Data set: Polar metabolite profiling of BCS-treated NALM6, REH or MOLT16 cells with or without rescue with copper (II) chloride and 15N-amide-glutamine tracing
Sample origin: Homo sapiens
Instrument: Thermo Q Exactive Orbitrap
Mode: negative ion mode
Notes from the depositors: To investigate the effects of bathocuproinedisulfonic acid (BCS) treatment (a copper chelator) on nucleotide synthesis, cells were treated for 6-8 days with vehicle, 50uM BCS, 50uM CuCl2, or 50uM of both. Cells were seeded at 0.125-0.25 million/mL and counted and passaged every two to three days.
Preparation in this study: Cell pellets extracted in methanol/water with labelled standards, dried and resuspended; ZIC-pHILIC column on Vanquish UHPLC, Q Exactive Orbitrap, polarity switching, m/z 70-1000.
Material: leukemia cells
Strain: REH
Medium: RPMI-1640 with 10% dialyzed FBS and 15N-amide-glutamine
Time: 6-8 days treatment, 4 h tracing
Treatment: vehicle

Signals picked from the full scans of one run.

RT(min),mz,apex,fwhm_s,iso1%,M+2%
10.79,179.058,6.0e6,13,7,-
10.82,133.016,4.2e7,12,4,1
10.82,115.005,4.1e6,16,5,-
10.82,177.005,3.5e6,15,5,-
10.87,94.981,7.3e6,15,-,-
10.92,111.011,5.4e6,10,-,-
10.97,393.013,6.7e6,8,14,3
11.04,94.981,7.0e6,6,-,-
11.09,423.024,1.6e8,23,-,-
11.09,422.028,4.1e7,23,-,-
11.09,527.959,6.1e6,16,27,87
11.09,425.028,5.3e6,22,-,-
11.09,264.473,5.1e6,14,27,-
11.09,129.021,5.1e6,21,-,-
11.09,456.994,3.4e6,16,15,-
11.11,505.989,1.7e7,15,-,-
11.11,135.032,3.5e8,19,5,1
11.11,207.016,8.2e7,19,7,2
11.11,507.983,1.3e7,15,11,4
11.11,566.046,6.7e6,13,19,-
11.13,263.476,5.0e6,15,22,-
11.14,424.027,2.2e7,23,-,-
11.19,415.038,4.6e6,23,-,-
11.21,145.016,3.1e6,18,-,-
11.28,175.026,4.3e7,6,7,1
11.28,391.033,3.3e6,4,13,-
11.30,257.982,4.2e6,3,11,16
11.31,94.981,6.7e6,15,-,-
11.36,105.020,4.8e6,26,-,-
11.43,129.021,3.4e6,6,-,-
11.51,94.981,6.9e6,12,-,-
11.53,145.016,5.0e6,37,-,-
11.58,119.000,1.2e7,13,3,1
11.58,335.007,6.9e6,12,9,2
11.58,404.029,3.0e6,19,12,-
11.61,422.039,4.2e6,20,10,-
11.71,94.981,6.8e6,19,-,-
11.76,425.039,1.3e7,10,13,-
11.76,424.043,3.1e6,12,-,-
11.78,129.021,3.4e6,64,-,-
11.80,209.031,4.0e7,16,7,1
11.80,426.058,3.2e6,9,-,-
11.82,427.055,1.3e7,9,14,4
11.83,165.042,7.5e7,16,6,1
11.83,257.982,3.4e6,3,15,16
11.90,307.012,1.0e7,12,9,3
11.93,257.982,5.6e6,3,14,14
11.95,88.988,7.0e7,9,2,1
11.95,220.941,7.7e6,10,3,3
11.95,298.918,3.1e6,10,-,-
11.95,148.956,2.8e6,12,-,-
12.05,88.988,4.1e7,6,-,-
12.07,257.982,3.8e6,3,13,18
12.13,205.000,1.1e7,16,7,2
12.20,483.960,7.2e6,15,12,3
12.30,154.016,1.0e7,18,7,1
12.30,216.016,2.9e6,15,6,-
12.33,94.981,6.3e6,39,-,-
12.35,394.965,6.9e7,3,17,8
12.35,257.982,1.0e7,3,13,15
12.35,306.986,9.0e6,3,10,8
12.35,338.990,3.1e6,20,7,3
12.38,191.021,2.4e7,21,7,2
12.40,207.016,4.2e6,17,6,2
12.65,153.998,5.7e7,8,-,-
12.65,94.981,6.2e6,11,-,-
12.73,197.988,2.6e8,18,8,5
12.73,152.991,6.8e6,18,6,6
12.75,153.998,7.1e7,12,6,5
12.75,124.000,1.1e7,18,7,5
12.75,94.981,6.0e6,6,-,-
12.75,122.993,3.1e6,12,9,23
12.78,106.997,5.2e6,17,-,-
12.98,94.981,6.2e6,20,-,-
13.01,213.983,3.3e6,32,7,5
13.08,116.985,2.7e7,27,-,-
13.16,94.981,5.8e6,5,-,-
13.26,361.042,4.9e6,17,14,3
13.39,189.005,9.7e6,14,7,1
13.49,347.027,4.3e6,16,13,2
13.56,94.981,5.7e6,6,-,-
13.59,198.006,6.4e6,50,8,-
13.69,94.981,5.5e6,6,-,-
13.72,127.005,4.1e6,18,6,-
13.92,94.981,5.8e6,8,-,-
13.96,320.063,2.3e7,12,12,2
13.96,302.053,1.1e7,12,12,2
14.09,289.021,6.0e6,15,11,2
14.17,94.981,5.6e6,6,-,-
14.43,94.981,5.6e6,11,-,-
14.60,94.981,5.5e6,5,-,-
14.63,173.106,3.9e6,24,7,-
15.01,94.981,5.4e6,14,-,-
15.32,94.981,5.5e6,9,-,-
15.78,94.981,5.3e6,6,-,-
15.83,94.981,5.4e6,20,-,-
15.86,410.961,1.5e7,20,16,8
16.06,94.981,5.3e6,5,-,-
16.16,94.981,5.2e6,14,-,-
16.34,94.981,5.1e6,9,-,-
